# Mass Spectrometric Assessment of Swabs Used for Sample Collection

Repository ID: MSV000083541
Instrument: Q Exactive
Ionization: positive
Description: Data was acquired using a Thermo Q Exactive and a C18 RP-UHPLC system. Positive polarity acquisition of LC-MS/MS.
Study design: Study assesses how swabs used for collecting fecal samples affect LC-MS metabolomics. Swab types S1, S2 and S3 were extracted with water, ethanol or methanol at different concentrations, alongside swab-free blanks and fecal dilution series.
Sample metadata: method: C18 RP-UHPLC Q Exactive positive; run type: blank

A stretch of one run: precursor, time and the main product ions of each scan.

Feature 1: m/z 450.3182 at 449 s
95.0859 ... 7
98.9844 ... 52
258.1741 ... 6
308.2148 ... 6
360.3231 ... 57
450.3195 ... 100

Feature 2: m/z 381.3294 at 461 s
75.0160 ... 4
98.8742 ... 3
129.0477 ... 17
130.8442 ... 4
145.0433 ... 25
182.8629 ... 4
214.7729 ... 4
347.2878 ... 7
363.3230 ... 4
381.3302 ... 100

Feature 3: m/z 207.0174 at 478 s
113.9640 ... 5
115.9642 ... 100
116.9719 ... 4
133.9747 ... 40
156.9910 ... 5
165.1136 ... 4
165.9912 ... 7
184.0018 ... 11

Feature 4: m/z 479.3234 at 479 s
65.0303 ... 2
71.0723 ... 2
89.0598 ... 3
98.9842 ... 4
124.9376 ... 41
283.2628 ... 13
311.1354 ... 11
346.7719 ... 2
447.4126 ... 2
479.3239 ... 100

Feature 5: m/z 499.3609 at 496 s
143.9043 ... 4
424.7415 ... 5
457.3426 ... 32
458.3463 ... 21
499.3619 ... 100

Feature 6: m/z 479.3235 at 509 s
89.0599 ... 1
98.9845 ... 6
124.9378 ... 37
142.9481 ... 5
181.1630 ... 1
241.2774 ... 1
264.9971 ... 1
311.1361 ... 13
479.3249 ... 100

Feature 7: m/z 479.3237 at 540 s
98.9842 ... 4
124.9377 ... 39
142.9482 ... 2
288.7023 ... 1
311.1359 ... 18
479.3246 ... 100
